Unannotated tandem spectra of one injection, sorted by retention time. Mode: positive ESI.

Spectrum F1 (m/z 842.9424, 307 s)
70.0614 7
86.0927 30
101.0676 11
120.0779 100
121.0788 10
129.1024 10
165.1013 56
186.0883 7
214.1549 10
216.1000 8
242.1494 8
243.1331 7
244.1306 9
248.1423 11
259.1129 29
276.1347 93
277.1405 20
279.1709 16
342.1847 10
354.1802 8
370.1748 8
372.1963 10
389.2204 23
390.2263 8
405.2179 6
429.2188 9
431.2350 7
482.2426 7
498.2677 7
536.2853 7
567.2627 7
595.2909 7
613.2908 18
635.3696 7
681.3548 7
757.3424 7

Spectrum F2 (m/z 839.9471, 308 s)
86.0941 8
101.0650 4
110.0686 6
120.0768 55
129.0998 7
165.0996 36
186.0882 6
229.1170 5
248.1404 11
259.1048 9
261.1628 6
276.1352 100
277.1401 26
279.1701 9
297.1514 6
343.1789 6
344.1903 7
370.1746 7
372.1958 8
386.1791 4
387.2066 8
389.2225 31
390.2271 5
405.2171 6
485.2781 4
498.2711 12
514.2164 5
613.2920 8
726.3849 9
757.3575 6
811.4605 4
813.4030 5

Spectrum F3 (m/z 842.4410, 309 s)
70.0606 7
84.0877 5
86.0920 15
102.0479 4
120.0785 43
129.1022 15
136.0728 9
159.0816 4
165.1009 26
185.0918 6
197.1291 4
205.0946 4
214.1514 4
240.1349 4
242.0837 5
248.1368 7
257.1620 4
259.1073 16
259.1388 5
276.1365 100
277.1422 7
279.1700 6
342.1754 6
344.2029 4
370.1776 13
372.1921 10
373.1878 4
387.2012 4
389.2160 9
390.2227 6
429.2112 5
481.2085 4
498.2660 8
613.2982 7
726.3793 14

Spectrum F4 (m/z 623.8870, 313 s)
171.1128 3
187.1448 5
215.1382 2
321.1628 3
351.9578 3
393.9700 6
413.9701 2
415.9739 4
455.9890 2
475.9941 2
477.9900 9
540.0101 13
558.0181 6
622.0309 100

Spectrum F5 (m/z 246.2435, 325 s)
70.0605 4
88.0702 10
102.0877 8
106.0842 5
228.2341 13
246.2441 100

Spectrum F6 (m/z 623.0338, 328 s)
269.9380 12
289.9465 13
331.9570 17
353.9561 11
393.9755 23
413.9767 16
415.9759 25
455.9911 23
475.9924 24
477.9807 33
540.0045 100
541.0070 16
558.0190 50
623.0355 73

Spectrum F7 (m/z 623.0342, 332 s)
110.0687 13
289.9473 9
291.9431 12
331.9536 12
349.9684 10
351.9603 11
393.9717 14
413.9789 20
415.9755 19
455.9912 40
475.9968 15
477.9924 27
540.0067 100
541.0148 18
558.0192 27
623.0321 93

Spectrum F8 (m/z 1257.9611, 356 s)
136.0713 7
187.0666 4
213.0855 19
245.0764 4
284.1255 15
285.1280 5
302.1317 5
344.1492 5
383.1960 5
401.2032 100
402.2107 24
472.2012 6
502.2542 16
554.2623 5
590.2821 5
606.3399 4
655.3621 8
655.8641 6
705.3866 5
705.8820 5

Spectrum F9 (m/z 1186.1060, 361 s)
70.0578 6
120.0796 4
136.0727 6
159.0901 15
173.0884 7
189.1213 6
213.0873 26
237.1284 7
284.1256 19
286.1780 11
302.1396 6
304.1472 5
350.2245 5
383.1882 6
384.1964 5
401.2056 100
402.2066 15
403.1935 4
451.2731 7
452.2761 4
472.2024 4
502.2509 14
503.2521 7
589.2878 4
698.3953 4
874.4149 5
1084.5785 4

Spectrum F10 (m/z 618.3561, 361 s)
86.0912 28
120.0786 72
123.0366 27
132.0969 19
234.1241 20
261.1602 18
295.1170 19
353.9567 28
373.1474 17
393.9684 28
405.1744 47
455.9944 23
475.9947 22
477.9942 31
519.2172 21
540.0079 100
558.0189 42

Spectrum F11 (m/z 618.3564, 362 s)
86.0933 63
87.0961 16
110.0710 19
120.0773 16
136.0753 13
221.1112 13
245.9355 17
249.1264 13
258.1084 15
287.9613 15
288.9397 14
290.9271 17
311.1525 17
331.9602 25
351.9661 13
365.1626 15
393.9705 23
405.1832 13
413.9833 40
414.9666 15
415.9693 18
455.9867 17
475.9966 33
477.9976 58
519.2277 18
540.0071 100
558.0162 60

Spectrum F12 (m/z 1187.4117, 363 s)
70.0600 5
129.1014 4
136.0762 5
159.0890 6
168.0687 5
173.0890 5
185.0905 5
213.0878 36
237.1385 5
256.1310 5
284.1234 20
286.1725 10
315.1355 5
383.1921 10
385.1724 9
401.2044 100
402.2098 24
403.1966 5
472.1994 7
472.2578 11
502.2508 24
503.2524 8
529.2753 5
553.2665 5
589.2870 15

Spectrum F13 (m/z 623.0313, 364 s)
123.0362 11
137.0555 9
193.0852 10
327.1393 9
331.9526 9
391.9796 11
393.9687 32
413.9867 12
415.9707 10
455.9876 23
475.9977 23
477.9872 28
540.0042 99
541.0010 12
558.0134 23
623.0333 100

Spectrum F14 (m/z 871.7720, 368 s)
86.0923 21
104.0489 20
120.0779 13
127.0840 40
137.0577 7
143.1172 27
171.1129 21
175.0888 49
177.0878 7
189.0657 9
201.0693 7
202.0801 15
203.0851 46
207.1121 9
227.1160 7
235.1125 8
260.1068 100
261.1078 16
262.1068 8
302.1556 21
303.1522 8
315.1134 15
331.1416 7
333.1246 10
345.1997 37
346.2013 14
373.1907 15
374.1940 8
391.1529 7
504.2272 8
517.3065 9
522.8063 7
703.3781 7
716.8972 15
717.3923 16
831.4411 13

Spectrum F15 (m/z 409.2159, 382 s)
123.0422 5
164.1073 5
172.0376 100
173.0402 10
190.0501 44
191.0546 5
193.0873 4
281.0849 3
335.1399 16
349.1996 3
353.1517 18

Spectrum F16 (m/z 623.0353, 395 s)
109.0577 10
123.0379 15
168.0003 10
181.0862 10
253.1072 10
290.9282 12
331.9554 16
351.9597 15
353.9555 10
391.9678 12
393.9714 28
413.9750 13
455.9902 24
475.9977 19
477.0017 11
477.9893 40
540.0045 100
558.0156 42
602.0261 13
623.0335 86

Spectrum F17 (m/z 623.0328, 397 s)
123.0390 19
267.0945 10
295.1592 10
325.1699 10
331.9547 29
351.9516 12
393.9731 20
415.9758 18
416.9617 13
455.9846 25
476.0025 20
477.0053 12
477.9909 37
540.0055 100
541.0229 14
558.0174 41
623.0349 79

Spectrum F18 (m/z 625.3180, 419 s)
137.0555 4
179.0638 3
183.0555 3
193.0835 4
251.1292 3
295.1521 5
331.9589 3
335.2199 3
351.9669 3
393.9712 6
395.9683 3
413.9703 3
415.9713 3
437.1878 3
455.9917 8
457.9886 3
475.9928 4
477.9894 7
540.0067 17
541.0086 6
558.0089 8
622.0303 100
623.0358 24

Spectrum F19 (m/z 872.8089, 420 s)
74.0562 7
84.0415 16
86.0917 11
101.0685 53
120.0769 20
123.0420 9
129.1016 19
136.0731 16
137.0554 10
155.0786 16
183.1505 7
187.0694 9
187.1428 100
208.1075 8
215.1394 35
216.1412 9
230.1510 12
237.1061 7
247.1449 8
276.1345 8
284.1265 41
332.1962 7
343.1969 23
350.1358 7
395.1542 11
419.1982 12
447.1881 36
448.1911 10
463.2523 8
532.2827 7
558.2189 7
575.3386 10
661.3159 7
722.4167 9
793.4343 16
794.4435 13

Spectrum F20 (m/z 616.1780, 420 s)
86.0939 3
111.0767 3
123.0377 4
498.1617 4
555.1785 3
556.1722 3
557.1656 54
558.1688 23
559.1784 3
614.1884 6
616.1777 100

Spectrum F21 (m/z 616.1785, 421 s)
123.0400 2
137.0555 1
181.0798 1
195.0960 1
237.1151 2
311.1861 1
329.1556 1
341.1535 1
498.1493 5
540.0115 2
555.1644 4
556.1736 3
557.1646 62
558.1676 24
559.1713 4
601.1633 1
614.1874 6
616.1778 100

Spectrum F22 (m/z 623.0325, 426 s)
163.0742 11
209.0781 14
227.0566 11
289.9416 15
309.9506 15
319.1828 12
331.9543 19
351.9599 13
373.9598 16
393.9771 28
413.9756 22
415.9726 20
475.9878 12
477.9929 51
540.0105 63
540.9985 14
558.0098 37
623.0338 100

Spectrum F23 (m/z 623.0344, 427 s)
123.0775 20
181.0843 13
237.1112 13
237.1469 13
247.9366 14
339.1783 13
343.1770 12
351.1821 13
393.9698 22
413.9864 23
455.9906 33
475.9958 13
477.9908 50
540.0072 83
541.0027 25
558.0195 33
623.0320 100

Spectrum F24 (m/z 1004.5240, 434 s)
84.0404 13
101.0676 60
104.0491 9
120.0767 9
136.0724 65
155.0816 9
187.0704 12
187.1435 100
188.1459 13
212.1389 6
215.1415 35
216.1407 9
230.1535 7
232.1672 7
242.1508 9
247.1466 9
256.1299 6
265.1202 9
267.1179 21
270.1425 6
276.1399 10
283.1309 37
284.1238 34
285.1292 7
295.1039 9
343.1991 38
367.1608 10
396.1557 7
419.1951 13
447.1917 33
448.1870 6
532.3011 8
558.2415 10
560.2640 7
789.3978 11
888.4786 7

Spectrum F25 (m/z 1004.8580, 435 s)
84.0406 17
86.0920 8
101.0669 87
104.0484 10
120.0640 14
120.0768 16
129.0989 14
136.0735 80
137.0769 7
155.0824 11
187.0704 9
187.1433 100
188.1489 12
215.1407 35
230.1521 11
232.1679 8
265.1207 15
267.1165 20
283.1286 40
284.1262 38
295.1144 18
343.1982 33
344.2008 8
350.1335 8
395.1599 9
419.1952 21
447.1911 43
448.1917 10
532.2792 13
558.2225 10
560.2671 18
561.2748 7
643.3116 11
661.3156 9
789.4135 18
888.4891 10

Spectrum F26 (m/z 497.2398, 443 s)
107.0826 20
109.0970 8
121.0623 56
133.0632 9
135.0795 13
137.0567 10
145.0608 9
147.0805 8
151.0899 11
159.0797 13
171.0797 30
179.0849 33
185.0609 10
205.0643 27
209.0976 10
223.1131 9
235.1105 9
237.1253 8
247.1471 15
249.1259 11
251.1437 24
257.1316 8
260.1177 21
261.1262 11
265.1593 63
275.1442 100
276.1512 26
285.1688 8
293.1544 62
294.1587 14
295.1497 42
296.1584 9
303.1395 9
313.1622 27
341.1382 9
361.1463 18

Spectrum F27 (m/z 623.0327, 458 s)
123.0393 26
137.0533 12
181.0781 13
267.1244 10
279.1227 12
289.9512 16
290.9315 10
311.1433 11
319.2332 10
339.2939 13
353.9525 13
367.2137 16
393.9745 13
455.9909 21
475.9933 23
477.9852 39
540.0073 100
541.0123 20
557.9658 10
558.0146 35
623.0340 85

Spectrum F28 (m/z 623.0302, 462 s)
123.0388 23
195.0944 12
251.0950 10
267.9370 10
307.1533 12
325.1650 13
369.1928 14
393.9728 29
413.9818 31
415.9716 23
455.9809 24
475.9938 14
477.9908 48
540.0065 71
558.0257 29
559.0148 10
623.0295 100

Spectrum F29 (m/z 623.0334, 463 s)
123.0376 16
137.0277 12
137.0567 21
193.0854 11
237.1096 20
255.1236 14
323.1459 16
352.9483 15
393.9720 27
415.9974 12
455.9866 16
475.9891 21
477.9894 41
540.0063 100
541.0141 15
558.0177 18
559.0286 14
623.0311 62

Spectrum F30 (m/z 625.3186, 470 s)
123.0375 6
137.0549 9
163.0705 4
193.0907 5
207.1020 3
209.0823 4
237.1133 6
290.9190 3
295.1549 3
309.1308 4
393.9636 5
413.9778 3
455.9921 5
475.9908 3
477.9926 8
540.0049 24
558.0142 12
622.0308 100
623.0303 36

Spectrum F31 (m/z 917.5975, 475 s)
104.1033 12
123.0419 12
266.2834 14
284.2957 13
308.2993 11
339.2896 100
340.2919 15
420.2856 14
438.2989 40
439.3063 18
453.9559 13
462.2858 10
480.3118 32
481.3001 13
482.2648 19
482.3602 28
483.3679 13
677.9838 19
789.9991 36

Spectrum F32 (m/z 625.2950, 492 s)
195.0988 5
249.1111 4
289.9484 5
313.1620 3
323.1512 3
331.9568 4
333.2428 3
393.9662 3
395.9622 3
413.9802 3
455.9879 5
475.9968 6
477.9896 10
539.9688 3
540.0135 14
541.0055 4
558.0176 8
622.0304 100
623.0370 22

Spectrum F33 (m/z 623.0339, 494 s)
123.0379 22
137.0541 26
181.0823 25
193.0898 24
209.0734 33
265.1062 24
279.1206 19
307.1505 23
309.1330 30
355.1840 18
393.9725 37
415.9698 18
455.9877 22
457.0012 23
476.0016 52
477.9894 50
478.9776 20
540.0057 100
541.0018 22
558.0158 26
623.0354 92

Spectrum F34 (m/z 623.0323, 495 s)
123.0380 28
137.0571 13
179.0654 12
181.0823 23
221.1147 14
237.1094 18
267.1220 13
309.9540 9
321.1301 10
325.1622 9
351.9647 12
354.9448 9
413.9741 16
415.9748 14
455.9922 22
475.9914 38
477.9870 26
540.0056 100
541.0099 18
558.0051 11
559.0146 11
623.0298 69

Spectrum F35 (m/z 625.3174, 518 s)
123.0379 7
181.0841 6
193.0818 6
209.0759 8
221.1183 4
223.0901 4
237.1092 5
267.1206 7
309.1323 4
323.1541 4
337.1584 4
370.1938 4
395.9707 6
413.9773 6
415.9787 5
455.9890 7
477.9868 6
540.0078 20
558.0230 5
622.0321 100
623.0337 20
625.3153 4

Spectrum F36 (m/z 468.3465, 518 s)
85.0979 2
97.0599 3
98.9805 7
121.0980 3
123.0399 6
155.0097 8
209.0797 4
281.1263 2
294.3170 100
295.3207 31
296.3271 2
312.3250 11
313.3304 6
392.3012 4
466.3245 5

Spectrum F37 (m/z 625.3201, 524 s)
123.0383 7
137.0528 4
169.0797 4
179.0648 3
181.0831 4
193.0821 5
207.0964 3
237.1140 6
249.1083 4
265.1035 7
267.1245 4
279.1199 4
337.1595 3
349.9598 3
377.2723 3
393.9701 5
395.9689 4
413.9857 3
455.9949 5
475.9952 4
477.9916 9
540.0089 26
541.0128 5
622.0303 100
623.0341 20

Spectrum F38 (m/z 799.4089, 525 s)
115.0728 8
123.0366 13
181.0794 6
184.0727 100
185.0745 14
221.1129 8
237.1080 5
251.1198 6
253.1073 6
255.1198 7
265.1096 6
267.1212 5
281.1364 7
323.1482 6
325.1599 11

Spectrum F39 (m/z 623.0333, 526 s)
95.0831 16
99.0398 15
104.1034 23
123.0384 17
124.0478 13
179.0657 21
181.0844 16
193.0759 21
253.1022 13
290.9373 14
323.1509 20
353.1554 18
364.2011 13
413.9843 15
415.9739 23
475.9858 20
477.9913 65
540.0094 84
541.0127 13
558.0176 47
623.0320 100

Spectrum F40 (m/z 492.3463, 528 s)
84.0769 7
95.0830 7
97.0620 6
98.9806 10
99.0438 6
101.0566 5
109.1004 5
123.0788 5
155.0114 10
221.1245 5
289.1856 4
320.3333 100
321.3384 35
338.3459 27
339.3460 6
373.2363 4
418.3076 6
419.3125 7

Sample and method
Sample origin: Homo sapiens
Instrument: maXis
Study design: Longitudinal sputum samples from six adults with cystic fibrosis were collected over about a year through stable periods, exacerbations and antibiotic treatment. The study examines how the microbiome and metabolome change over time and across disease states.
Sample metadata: clinical group: cystic fibrosis; material: sputum; method: Bruker maXis Impact II, C18 reversed-phase LC-MS/MS; extract: ethyl acetate and methanol
Data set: Longitudinal CF Sputum Samples
